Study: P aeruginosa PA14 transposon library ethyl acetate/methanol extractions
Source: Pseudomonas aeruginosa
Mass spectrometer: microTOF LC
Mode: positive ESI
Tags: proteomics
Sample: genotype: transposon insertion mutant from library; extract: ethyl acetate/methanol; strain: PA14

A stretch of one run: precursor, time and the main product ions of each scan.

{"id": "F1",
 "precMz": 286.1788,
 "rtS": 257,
 "mzs": [286.180,240.141,226.123,199.095,198.090,188.068,186.063,185.080,184.075,183.066,175.061,174.053,172.074,162.055,159.068,158.059,156.080,147.068],
 "intensities": [100,4,6,7,36,6,13,10,23,9,30,8,12,18,33,11,5,4]}

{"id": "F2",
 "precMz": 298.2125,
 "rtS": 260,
 "mzs": [296.211,245.102,228.142,224.135,218.070,210.087,198.092,197.083,196.064,185.079,184.075,183.069,175.060,174.050,173.077,172.076,159.068,158.063],
 "intensities": [14,18,13,20,20,31,14,21,17,19,18,18,16,14,30,100,88,16]}

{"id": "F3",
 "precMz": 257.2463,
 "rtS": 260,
 "mzs": [214.085,202.084,201.079,200.067,189.071,188.067,187.054,186.054,184.072,176.071,175.060,174.055,162.049,160.072,159.066,147.065,146.060],
 "intensities": [5,7,5,6,3,20,12,100,2,4,56,6,2,2,4,10,15]}

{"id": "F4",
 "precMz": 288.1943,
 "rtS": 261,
 "mzs": [288.196,286.181,199.092,198.091,188.069,186.083,185.082,184.074,183.070,176.069,175.062,172.074,162.053,160.073,159.068,158.059,147.067,146.060],
 "intensities": [100,35,4,13,8,14,7,17,6,6,28,10,9,6,37,8,7,4]}

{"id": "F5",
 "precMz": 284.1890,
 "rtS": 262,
 "mzs": [268.167,240.142,212.107,199.098,198.091,188.070,186.054,185.083,184.074,183.068,175.064,174.051,172.071,162.053,160.072,159.068,158.060,146.058],
 "intensities": [16,15,25,14,100,19,48,46,80,32,27,19,48,27,28,79,26,12]}

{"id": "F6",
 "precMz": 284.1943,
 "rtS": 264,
 "mzs": [240.136,226.123,212.108,199.089,198.091,188.067,186.056,185.087,184.074,183.067,175.062,172.076,162.060,160.075,159.068,158.060,156.081,146.060],
 "intensities": [22,15,22,35,100,30,58,26,80,28,37,17,15,23,56,31,21,24]}

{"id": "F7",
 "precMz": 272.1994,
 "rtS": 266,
 "mzs": [272.202,270.186,200.101,199.091,198.090,188.068,186.086,185.082,184.075,183.068,175.062,173.081,172.076,168.081,160.072,159.068,158.061,146.059],
 "intensities": [100,43,1,1,4,1,7,17,28,1,3,6,17,5,5,45,2,2]}

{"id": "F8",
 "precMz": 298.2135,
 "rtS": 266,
 "mzs": [298.215,296.201,296.119,273.144,216.098,203.015,199.084,198.087,197.079,187.119,186.080,184.078,173.084,172.073,162.062,159.066,132.050,97.105],
 "intensities": [100,18,6,5,7,6,7,8,5,5,10,11,10,58,8,36,5,6]}

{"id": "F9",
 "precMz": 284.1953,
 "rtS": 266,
 "mzs": [284.195,226.123,212.107,199.096,198.091,186.057,185.080,184.074,183.069,176.067,175.064,174.054,172.076,162.054,160.071,159.067,158.060,146.059],
 "intensities": [12,21,19,17,100,50,15,78,33,12,32,27,23,29,14,58,22,11]}

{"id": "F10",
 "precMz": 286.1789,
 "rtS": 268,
 "mzs": [286.181,240.138,212.107,199.096,198.091,188.072,185.082,184.076,183.068,176.070,175.062,174.055,172.076,162.055,160.074,159.068,158.060,146.058],
 "intensities": [100,6,6,7,34,8,8,29,12,4,19,6,10,13,6,34,12,4]}

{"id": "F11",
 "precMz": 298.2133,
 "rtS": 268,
 "mzs": [242.156,229.145,226.164,214.126,212.103,200.075,199.084,198.089,186.087,184.077,183.078,173.083,172.077,160.065,159.068,157.015,130.065,123.039],
 "intensities": [11,11,9,9,16,10,13,34,10,15,9,60,100,11,98,12,9,10]}

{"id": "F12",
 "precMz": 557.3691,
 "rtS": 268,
 "mzs": [371.217,344.786,290.206,289.194,288.193,287.185,286.181,280.120,274.210,273.205,272.201,271.194,270.185,254.156,219.022,198.087,185.085,173.085],
 "intensities": [4,5,4,5,23,14,100,5,4,11,71,21,95,4,5,12,4,4]}

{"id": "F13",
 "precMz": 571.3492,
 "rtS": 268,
 "mzs": [314.225,298.217,296.198,288.193,287.184,286.181,256.060,240.138,226.125,212.106,199.093,199.021,188.071,174.050],
 "intensities": [3,3,2,21,28,100,3,4,2,2,3,2,2,2]}

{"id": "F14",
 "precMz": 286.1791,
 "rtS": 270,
 "mzs": [286.180,226.122,212.108,199.095,198.090,188.071,186.060,185.081,184.075,183.067,176.069,175.061,174.054,172.075,162.055,159.068,158.059,146.059],
 "intensities": [100,8,10,9,48,17,24,6,33,14,10,33,6,18,19,54,11,10]}

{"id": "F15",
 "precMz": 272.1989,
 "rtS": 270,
 "mzs": [272.201,270.186,214.123,198.092,189.080,188.069,186.084,185.083,184.076,175.063,173.081,172.075,168.082,160.071,159.068,158.061,147.066,146.057],
 "intensities": [100,41,2,2,1,2,6,17,23,6,4,19,3,4,34,1,1,2]}

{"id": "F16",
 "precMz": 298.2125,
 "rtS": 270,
 "mzs": [298.216,296.206,226.116,214.079,199.097,198.090,197.081,186.087,184.074,177.074,173.081,172.076,169.083,160.071,159.067,146.055,116.050,114.053],
 "intensities": [100,13,5,4,6,12,7,6,8,4,14,32,4,7,49,10,4,5]}

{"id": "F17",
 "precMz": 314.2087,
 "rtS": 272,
 "mzs": [314.210,263.125,260.063,230.107,210.095,198.091,188.070,185.087,184.072,176.072,175.059,173.079,172.079,162.054,160.075,159.069,158.058,146.063],
 "intensities": [100,8,7,8,19,9,21,8,19,8,13,8,24,9,10,19,12,7]}

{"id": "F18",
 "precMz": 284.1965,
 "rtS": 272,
 "mzs": [284.200,226.127,214.088,212.104,200.074,199.099,198.092,189.070,188.070,186.055,184.073,176.069,175.064,174.052,172.073,160.077,159.066,146.060],
 "intensities": [78,13,9,8,9,8,33,11,35,100,9,11,68,20,35,9,54,23]}

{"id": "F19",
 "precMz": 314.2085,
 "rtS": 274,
 "mzs": [314.210,312.199,296.215,216.098,212.111,200.066,198.089,190.157,188.074,184.076,175.062,174.056,173.076,172.073,162.064,160.077,159.070,158.058],
 "intensities": [100,10,11,14,8,8,9,7,17,26,28,12,9,28,7,8,19,7]}

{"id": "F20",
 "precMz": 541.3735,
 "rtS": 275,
 "mzs": [274.209,273.208,272.202,271.189,270.186,185.082],
 "intensities": [3,12,100,6,41,2]}

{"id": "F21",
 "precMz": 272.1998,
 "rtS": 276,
 "mzs": [272.201,270.186,188.070,187.090,186.085,185.083,184.075,183.067,176.064,175.059,173.081,172.077,168.082,160.071,159.068,146.058,132.046,131.070],
 "intensities": [100,24,1,1,4,10,15,1,1,3,3,20,1,3,29,1,1,1]}

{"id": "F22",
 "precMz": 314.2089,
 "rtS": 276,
 "mzs": [314.211,312.192,245.108,212.106,200.114,198.097,196.075,188.066,185.084,184.077,183.061,175.064,174.050,172.071,162.050,160.070,159.069,146.058],
 "intensities": [100,6,5,9,5,6,9,8,6,11,5,11,8,21,7,13,21,5]}

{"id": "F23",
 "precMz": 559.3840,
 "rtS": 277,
 "mzs": [430.269,299.255,298.253,289.193,288.196,286.185,274.172,273.205,272.934,272.200,271.194,270.187,200.102,197.128,185.076,174.092,162.046,159.050],
 "intensities": [5,5,4,17,53,5,10,25,6,100,13,49,5,6,5,8,7,7]}

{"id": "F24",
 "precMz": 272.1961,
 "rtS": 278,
 "mzs": [272.198,270.186,202.084,198.098,188.069,186.064,185.082,184.076,175.063,173.082,172.074,168.079,160.068,159.066,147.069,146.059,130.065,105.036],
 "intensities": [100,23,3,3,4,18,18,16,13,4,19,5,5,23,5,3,3,3]}

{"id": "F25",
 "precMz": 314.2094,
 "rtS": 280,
 "mzs": [314.210,296.197,216.102,210.092,202.086,198.091,188.072,185.077,184.073,176.064,175.061,173.079,172.074,162.055,160.074,159.068,158.062,146.061],
 "intensities": [100,5,6,5,4,7,11,5,13,8,18,7,27,8,12,41,9,5]}

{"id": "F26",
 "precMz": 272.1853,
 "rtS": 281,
 "mzs": [270.185,244.175,214.116,205.255,187.061,186.055,185.079,184.074,176.065,175.060,174.050,172.079,159.066,158.057,147.058,146.057,131.070,130.065],
 "intensities": [65,11,10,11,17,90,58,55,11,78,13,77,100,17,10,25,11,13]}

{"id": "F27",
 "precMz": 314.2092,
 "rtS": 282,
 "mzs": [314.211,312.204,296.198,212.107,202.090,198.089,188.072,186.091,184.074,183.069,175.062,174.053,173.079,172.076,162.053,159.068,158.059,146.056],
 "intensities": [100,6,7,6,12,10,17,6,18,7,15,8,6,18,12,29,5,7]}

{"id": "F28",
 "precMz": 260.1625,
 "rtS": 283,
 "mzs": [260.164,258.144,200.117,190.957,189.077,188.069,186.053,177.039,176.068,175.064,174.075,168.098,160.088,159.066,147.067,146.058,119.021,104.045],
 "intensities": [100,14,5,2,5,15,9,3,4,35,3,4,3,10,6,7,2,2]}

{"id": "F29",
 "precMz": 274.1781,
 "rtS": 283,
 "mzs": [274.179,272.194,200.074,189.076,188.069,187.059,186.054,185.093,184.071,176.065,175.061,172.074,171.044,159.065,154.010,147.063,146.059,144.051],
 "intensities": [100,93,12,8,17,32,60,9,10,12,77,18,12,35,11,13,8,9]}

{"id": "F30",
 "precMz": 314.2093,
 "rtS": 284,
 "mzs": [314.211,312.200,202.087,198.092,196.074,188.070,185.083,184.073,183.066,176.068,175.064,174.054,173.078,172.078,162.056,160.073,159.067,158.060],
 "intensities": [100,12,5,10,10,9,14,29,8,7,15,6,11,11,7,7,56,7]}
